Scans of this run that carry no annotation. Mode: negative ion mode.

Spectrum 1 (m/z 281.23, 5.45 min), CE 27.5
<pre>
127.10 / 75
220.21 / 25
249.16 / 25
261.23 / 75
263.24 / 999
264.38 / 31
281.18 / 480
</pre>

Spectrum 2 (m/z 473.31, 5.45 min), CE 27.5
<pre>
205.14 / 711
206.08 / 99
267.16 / 173
401.37 / 24
415.36 / 20
416.49 / 28
443.28 / 159
444.36 / 36
457.34 / 889
458.32 / 690
459.27 / 119
473.34 / 999
</pre>

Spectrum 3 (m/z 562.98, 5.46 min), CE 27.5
<pre>
283.36 / 79
297.56 / 157
379.26 / 109
394.15 / 108
427.28 / 125
428.49 / 226
429.50 / 999
430.49 / 524
431.79 / 266
489.80 / 85
501.49 / 111
519.23 / 167
520.82 / 77
531.23 / 119
532.34 / 72
545.77 / 169
547.37 / 91
562.82 / 121
</pre>

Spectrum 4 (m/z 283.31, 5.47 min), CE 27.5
<pre>
98.31 / 28
111.05 / 37
125.20 / 35
169.03 / 63
184.23 / 27
262.40 / 97
264.21 / 999
265.20 / 230
283.42 / 257
</pre>

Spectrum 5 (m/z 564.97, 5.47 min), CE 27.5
<pre>
281.32 / 999
282.31 / 55
</pre>

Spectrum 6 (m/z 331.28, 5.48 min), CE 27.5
<pre>
233.33 / 38
287.29 / 242
288.33 / 24
313.28 / 999
314.32 / 244
331.32 / 39
</pre>

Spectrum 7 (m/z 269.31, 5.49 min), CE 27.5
<pre>
251.33 / 484
252.12 / 54
269.27 / 999
</pre>

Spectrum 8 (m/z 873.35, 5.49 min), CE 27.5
<pre>
726.63 / 999
741.15 / 37
741.77 / 491
752.68 / 139
753.70 / 22
810.43 / 20
811.82 / 108
</pre>

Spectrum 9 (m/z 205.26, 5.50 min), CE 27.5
<pre>
189.11 / 41
190.06 / 6
205.14 / 999
</pre>

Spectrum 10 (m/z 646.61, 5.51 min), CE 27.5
<pre>
237.27 / 74
263.21 / 209
347.29 / 92
364.40 / 363
365.34 / 559
366.38 / 178
390.39 / 999
391.43 / 216
392.41 / 111
406.43 / 222
598.61 / 143
614.68 / 370
615.82 / 180
616.63 / 817
617.73 / 277
627.55 / 321
628.65 / 200
629.68 / 97
</pre>

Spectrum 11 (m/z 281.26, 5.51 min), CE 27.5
<pre>
82.83 / 40
245.36 / 57
263.29 / 999
264.35 / 110
281.27 / 385
</pre>

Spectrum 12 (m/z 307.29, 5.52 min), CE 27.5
<pre>
271.37 / 39
287.23 / 62
289.27 / 999
290.34 / 195
</pre>

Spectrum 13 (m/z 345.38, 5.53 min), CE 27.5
<pre>
313.31 / 999
314.24 / 226
327.27 / 51
331.31 / 55
</pre>

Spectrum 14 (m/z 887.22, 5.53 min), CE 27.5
<pre>
738.55 / 861
739.61 / 215
764.61 / 292
765.64 / 775
766.68 / 143
809.50 / 111
810.51 / 94
814.27 / 93
823.47 / 999
824.69 / 890
825.74 / 361
826.70 / 589
827.56 / 442
832.30 / 166
834.88 / 220
835.78 / 109
839.57 / 105
887.50 / 109
</pre>

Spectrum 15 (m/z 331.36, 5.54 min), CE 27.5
<pre>
313.29 / 999
314.21 / 226
331.25 / 43
</pre>

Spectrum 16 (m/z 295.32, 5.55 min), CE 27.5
<pre>
97.05 / 88
127.19 / 107
139.17 / 76
154.94 / 112
184.22 / 48
197.08 / 60
225.02 / 138
235.94 / 70
237.21 / 143
247.23 / 56
251.30 / 45
252.45 / 44
261.73 / 69
267.35 / 72
276.33 / 82
277.29 / 999
278.37 / 242
295.30 / 944
</pre>

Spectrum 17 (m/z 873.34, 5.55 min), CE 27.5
<pre>
407.27 / 32
726.67 / 999
741.63 / 711
752.68 / 134
796.57 / 33
797.58 / 26
810.65 / 27
811.71 / 97
812.76 / 32
</pre>

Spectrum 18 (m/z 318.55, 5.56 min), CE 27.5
<pre>
259.15 / 42
260.11 / 21
273.07 / 25
275.35 / 36
285.16 / 92
297.47 / 180
298.45 / 999
299.38 / 350
301.26 / 25
303.29 / 95
318.68 / 49
</pre>

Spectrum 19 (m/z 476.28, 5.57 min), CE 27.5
<pre>
196.10 / 21
279.25 / 999
280.23 / 44
</pre>

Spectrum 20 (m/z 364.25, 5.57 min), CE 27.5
<pre>
317.47 / 999
318.50 / 474
331.40 / 52
</pre>

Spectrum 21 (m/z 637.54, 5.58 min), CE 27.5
<pre>
283.17 / 81
317.53 / 359
318.56 / 337
355.29 / 66
375.41 / 51
379.79 / 118
380.42 / 61
417.44 / 142
418.56 / 210
419.51 / 55
505.33 / 999
506.49 / 964
588.56 / 213
604.56 / 77
607.38 / 46
618.71 / 74
619.38 / 48
637.60 / 110
</pre>

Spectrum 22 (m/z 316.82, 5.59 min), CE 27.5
<pre>
296.52 / 99
297.46 / 999
298.49 / 54
</pre>

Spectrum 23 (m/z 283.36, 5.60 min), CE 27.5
<pre>
265.32 / 999
266.08 / 266
267.90 / 44
283.30 / 898
</pre>

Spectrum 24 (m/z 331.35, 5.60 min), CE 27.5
<pre>
313.35 / 999
314.26 / 136
331.30 / 28
</pre>

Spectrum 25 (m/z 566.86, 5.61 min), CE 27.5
<pre>
251.12 / 100
295.43 / 119
298.15 / 83
313.28 / 245
329.35 / 118
433.37 / 84
477.41 / 379
494.30 / 211
503.20 / 143
521.38 / 142
522.63 / 999
523.50 / 519
538.73 / 285
547.63 / 100
548.54 / 307
549.38 / 235
549.98 / 202
563.73 / 96
</pre>

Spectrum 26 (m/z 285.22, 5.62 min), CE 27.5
<pre>
248.08 / 35
266.17 / 999
267.48 / 109
285.53 / 352
</pre>

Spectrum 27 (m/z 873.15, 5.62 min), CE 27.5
<pre>
726.56 / 112
741.69 / 999
797.79 / 25
810.52 / 20
811.73 / 78
812.67 / 51
</pre>

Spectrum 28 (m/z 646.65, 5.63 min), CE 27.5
<pre>
237.25 / 69
263.25 / 203
347.34 / 131
364.44 / 375
365.44 / 606
366.39 / 160
390.42 / 909
391.35 / 278
392.46 / 137
406.40 / 212
598.64 / 184
614.62 / 376
615.66 / 166
616.67 / 999
617.68 / 375
627.64 / 452
628.58 / 267
629.63 / 149
</pre>

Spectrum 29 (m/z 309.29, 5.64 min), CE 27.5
<pre>
154.93 / 27
169.15 / 23
179.37 / 66
191.02 / 70
194.95 / 28
197.27 / 81
264.36 / 30
265.24 / 150
273.52 / 31
276.26 / 20
277.26 / 49
281.22 / 30
291.33 / 999
292.29 / 228
309.38 / 477
</pre>

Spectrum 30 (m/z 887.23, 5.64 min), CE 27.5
<pre>
738.53 / 455
739.61 / 659
740.66 / 107
764.11 / 163
764.90 / 470
765.59 / 580
766.59 / 256
808.45 / 119
809.43 / 150
810.64 / 92
823.59 / 808
824.73 / 809
826.48 / 999
827.53 / 187
834.83 / 128
835.60 / 146
839.55 / 112
871.64 / 105
</pre>

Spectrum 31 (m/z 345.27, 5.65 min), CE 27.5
<pre>
313.30 / 999
314.31 / 204
327.27 / 22
331.26 / 52
</pre>

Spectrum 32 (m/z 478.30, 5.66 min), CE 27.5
<pre>
281.21 / 999
</pre>

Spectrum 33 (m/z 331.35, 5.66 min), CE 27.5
<pre>
313.29 / 999
314.26 / 187
331.32 / 36
</pre>

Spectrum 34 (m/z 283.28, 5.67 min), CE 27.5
<pre>
98.93 / 27
174.09 / 30
178.34 / 34
186.95 / 25
211.25 / 23
211.87 / 41
221.27 / 43
222.25 / 34
223.23 / 28
227.02 / 36
239.17 / 133
251.11 / 75
253.32 / 114
255.11 / 74
264.19 / 106
265.35 / 999
266.21 / 111
283.29 / 835
</pre>

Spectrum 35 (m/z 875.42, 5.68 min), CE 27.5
<pre>
726.63 / 999
727.56 / 490
739.56 / 26
741.62 / 235
742.75 / 118
743.75 / 50
752.65 / 127
753.67 / 90
811.69 / 46
812.72 / 33
</pre>

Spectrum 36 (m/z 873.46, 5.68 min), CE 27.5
<pre>
726.60 / 999
741.60 / 291
752.58 / 138
753.62 / 22
811.74 / 70
</pre>

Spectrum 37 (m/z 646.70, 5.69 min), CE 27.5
<pre>
263.25 / 222
347.38 / 106
364.54 / 413
365.43 / 540
366.41 / 178
367.42 / 75
390.39 / 999
391.38 / 223
392.49 / 129
406.46 / 171
598.68 / 164
614.63 / 327
615.74 / 188
616.67 / 843
617.72 / 342
627.60 / 474
628.70 / 282
629.65 / 98
</pre>

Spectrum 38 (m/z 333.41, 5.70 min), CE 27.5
<pre>
314.33 / 999
315.27 / 147
316.26 / 25
</pre>

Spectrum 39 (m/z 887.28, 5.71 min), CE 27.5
<pre>
726.62 / 59
738.60 / 356
739.63 / 244
740.58 / 125
755.76 / 78
764.89 / 391
765.58 / 999
766.58 / 297
809.05 / 54
809.65 / 110
823.58 / 475
824.63 / 914
825.67 / 115
826.69 / 280
827.66 / 98
835.63 / 67
836.95 / 52
871.77 / 50
</pre>

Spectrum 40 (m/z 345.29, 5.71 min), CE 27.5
<pre>
313.24 / 999
314.29 / 209
327.29 / 22
331.27 / 56
</pre>

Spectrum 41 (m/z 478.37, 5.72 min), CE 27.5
<pre>
281.22 / 999
282.22 / 101
</pre>

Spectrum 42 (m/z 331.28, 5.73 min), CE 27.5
<pre>
313.30 / 999
314.26 / 230
331.33 / 45
</pre>

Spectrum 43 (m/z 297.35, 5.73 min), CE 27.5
<pre>
183.06 / 554
184.05 / 58
223.10 / 73
238.13 / 48
240.46 / 53
253.18 / 234
254.55 / 85
268.11 / 50
269.12 / 62
270.21 / 54
278.22 / 141
279.25 / 999
280.31 / 268
281.20 / 207
282.01 / 147
282.91 / 99
294.39 / 107
297.30 / 335
</pre>

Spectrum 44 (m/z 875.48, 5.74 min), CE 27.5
<pre>
726.62 / 999
727.65 / 542
739.59 / 28
741.72 / 365
742.72 / 204
743.73 / 79
752.63 / 138
753.63 / 97
796.68 / 22
797.60 / 27
811.69 / 48
812.69 / 26
</pre>

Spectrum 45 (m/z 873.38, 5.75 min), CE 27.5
<pre>
726.68 / 999
741.66 / 664
752.70 / 134
753.61 / 22
797.70 / 28
811.70 / 85
812.60 / 20
</pre>

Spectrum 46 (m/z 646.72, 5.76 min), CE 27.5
<pre>
263.25 / 235
347.50 / 145
364.43 / 364
365.46 / 610
366.41 / 166
367.39 / 84
390.48 / 999
391.44 / 281
392.46 / 172
406.36 / 223
598.68 / 118
614.67 / 319
615.91 / 167
616.77 / 826
617.77 / 350
627.62 / 337
628.62 / 227
629.65 / 100
</pre>

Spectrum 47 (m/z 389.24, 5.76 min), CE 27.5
<pre>
271.31 / 33
297.23 / 999
315.19 / 837
</pre>

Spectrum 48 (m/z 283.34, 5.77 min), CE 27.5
<pre>
82.94 / 126
109.07 / 77
135.06 / 109
159.10 / 107
161.22 / 82
163.17 / 64
173.14 / 54
174.05 / 565
175.05 / 72
187.09 / 221
189.19 / 121
199.14 / 315
200.29 / 98
255.33 / 59
263.08 / 74
265.26 / 999
266.22 / 143
283.24 / 52
</pre>

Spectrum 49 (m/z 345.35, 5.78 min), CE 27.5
<pre>
313.31 / 999
314.25 / 178
331.29 / 41
</pre>

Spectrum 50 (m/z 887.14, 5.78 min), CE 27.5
<pre>
737.99 / 155
738.71 / 472
739.62 / 369
764.05 / 76
764.66 / 512
765.58 / 757
766.57 / 175
797.71 / 96
809.63 / 268
814.38 / 69
822.94 / 110
823.70 / 999
824.70 / 999
825.60 / 92
826.61 / 476
827.75 / 102
835.74 / 86
839.48 / 127
</pre>

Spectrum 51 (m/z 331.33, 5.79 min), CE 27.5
<pre>
313.26 / 999
314.32 / 212
331.20 / 45
</pre>

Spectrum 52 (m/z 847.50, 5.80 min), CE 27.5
<pre>
407.51 / 25
648.65 / 30
700.64 / 250
713.57 / 91
714.80 / 39
725.61 / 24
784.67 / 36
785.59 / 182
786.55 / 107
787.51 / 54
788.11 / 22
797.17 / 105
797.81 / 999
802.58 / 33
808.49 / 32
809.70 / 85
810.64 / 129
811.61 / 66
</pre>

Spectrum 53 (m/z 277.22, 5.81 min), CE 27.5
<pre>
179.18 / 64
205.11 / 24
233.16 / 999
257.23 / 39
259.21 / 227
275.27 / 24
</pre>

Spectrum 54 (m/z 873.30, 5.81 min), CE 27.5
<pre>
726.75 / 999
741.70 / 981
752.55 / 157
810.62 / 22
811.69 / 128
812.69 / 35
</pre>

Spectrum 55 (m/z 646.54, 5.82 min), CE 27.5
<pre>
263.40 / 187
347.34 / 145
364.39 / 348
365.42 / 519
366.44 / 143
390.41 / 999
391.46 / 290
392.46 / 125
406.47 / 218
598.71 / 146
599.65 / 65
614.58 / 362
615.68 / 145
616.67 / 899
617.61 / 379
627.58 / 331
628.58 / 202
629.78 / 94
</pre>

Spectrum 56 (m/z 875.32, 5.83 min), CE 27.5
<pre>
726.66 / 999
727.67 / 450
741.59 / 261
742.68 / 143
743.73 / 54
752.53 / 131
753.64 / 72
811.69 / 43
812.75 / 28
</pre>

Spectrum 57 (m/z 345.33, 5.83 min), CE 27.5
<pre>
313.32 / 999
314.27 / 204
331.31 / 49
</pre>

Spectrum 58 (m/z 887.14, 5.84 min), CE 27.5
<pre>
457.09 / 65
737.48 / 78
738.58 / 545
739.58 / 392
764.51 / 525
765.56 / 999
766.47 / 150
809.63 / 136
823.74 / 628
824.61 / 675
825.58 / 74
826.61 / 344
827.55 / 149
834.59 / 72
835.56 / 95
836.60 / 87
872.60 / 66
886.77 / 295
</pre>

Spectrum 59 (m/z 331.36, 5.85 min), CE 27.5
<pre>
313.29 / 999
314.23 / 163
331.22 / 36
</pre>

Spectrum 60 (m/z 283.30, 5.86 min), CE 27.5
<pre>
83.13 / 25
134.97 / 42
149.14 / 78
174.01 / 124
195.14 / 24
199.20 / 29
213.27 / 22
221.08 / 39
227.16 / 54
228.96 / 23
239.15 / 103
251.04 / 17
253.36 / 28
265.24 / 844
266.25 / 190
267.05 / 54
283.20 / 999
</pre>

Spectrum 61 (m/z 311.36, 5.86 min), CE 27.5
<pre>
183.02 / 334
183.96 / 97
185.06 / 44
250.14 / 37
267.51 / 68
281.33 / 26
283.14 / 29
293.33 / 999
294.32 / 119
295.18 / 23
311.29 / 172
</pre>

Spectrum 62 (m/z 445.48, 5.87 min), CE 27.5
<pre>
191.04 / 100
295.19 / 46
313.23 / 999
314.25 / 203
331.27 / 40
415.32 / 351
416.37 / 119
427.46 / 125
428.41 / 38
</pre>

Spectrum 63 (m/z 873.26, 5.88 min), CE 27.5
<pre>
726.67 / 924
741.67 / 999
751.74 / 24
752.62 / 94
796.59 / 21
797.71 / 20
810.46 / 27
811.63 / 115
812.72 / 40
813.71 / 20
</pre>

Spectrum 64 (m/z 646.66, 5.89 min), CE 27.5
<pre>
263.21 / 214
347.38 / 121
364.41 / 347
365.48 / 593
366.43 / 160
367.45 / 95
390.48 / 999
391.48 / 256
392.45 / 143
406.35 / 175
598.64 / 161
599.68 / 83
614.61 / 327
615.90 / 189
616.71 / 799
617.66 / 350
627.61 / 340
628.62 / 189
</pre>

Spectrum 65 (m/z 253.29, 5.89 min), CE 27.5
<pre>
96.93 / 16
121.07 / 11
179.22 / 16
208.88 / 36
225.14 / 8
234.60 / 37
235.29 / 315
236.32 / 62
253.19 / 999
</pre>

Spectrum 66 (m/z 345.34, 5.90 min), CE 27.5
<pre>
313.40 / 999
314.29 / 122
331.30 / 34
</pre>

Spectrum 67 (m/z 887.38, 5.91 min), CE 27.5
<pre>
726.60 / 244
738.63 / 320
739.65 / 494
740.77 / 354
752.23 / 67
764.64 / 317
765.59 / 999
766.59 / 246
808.54 / 69
809.54 / 154
823.65 / 546
824.64 / 780
825.57 / 175
826.53 / 332
827.57 / 170
836.27 / 79
863.20 / 89
868.51 / 65
</pre>

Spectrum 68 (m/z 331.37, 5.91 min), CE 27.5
<pre>
313.29 / 999
314.24 / 186
331.31 / 33
</pre>

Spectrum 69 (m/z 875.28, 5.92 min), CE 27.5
<pre>
726.62 / 999
727.58 / 355
741.67 / 284
742.69 / 151
743.74 / 69
752.62 / 99
753.64 / 64
811.65 / 46
</pre>

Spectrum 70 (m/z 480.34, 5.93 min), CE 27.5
<pre>
408.59 / 146
409.37 / 999
421.35 / 20
423.25 / 80
424.28 / 650
425.39 / 51
437.39 / 35
</pre>

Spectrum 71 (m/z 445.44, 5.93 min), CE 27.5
<pre>
191.10 / 105
295.31 / 42
313.29 / 999
314.35 / 199
331.29 / 38
415.41 / 340
416.33 / 108
427.34 / 115
428.35 / 41
</pre>

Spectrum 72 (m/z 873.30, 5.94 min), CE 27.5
<pre>
726.66 / 999
741.67 / 723
752.64 / 126
753.50 / 28
811.69 / 102
</pre>

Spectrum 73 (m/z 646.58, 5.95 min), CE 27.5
<pre>
237.24 / 86
263.21 / 198
347.41 / 117
364.38 / 334
365.44 / 567
366.45 / 166
390.42 / 999
391.52 / 240
392.44 / 189
406.42 / 163
598.67 / 150
614.57 / 340
615.77 / 164
616.71 / 881
617.72 / 343
627.63 / 456
628.60 / 297
629.61 / 110
</pre>

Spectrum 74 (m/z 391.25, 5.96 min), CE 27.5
<pre>
299.23 / 999
317.22 / 391
</pre>

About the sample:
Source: Rattus norvegicus
Instrument: Thermo Q Exactive Orbitrap
Preparation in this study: Brain hemisphere flash frozen in liquid nitrogen; reversed phase ACE Excel 2 C18-PFP column (100 x 2.1 mm, 2 um); Thermo Q Exactive Orbitrap, positive and negative modes.
This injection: method: negative mode, reversed phase C18-PFP; material: brain tissue; chromatography: Reversed phase; ACE Excel 2 C18-PFP (100 x 2.1mm, 2um)
Study: Cocaine administration and withdrawal
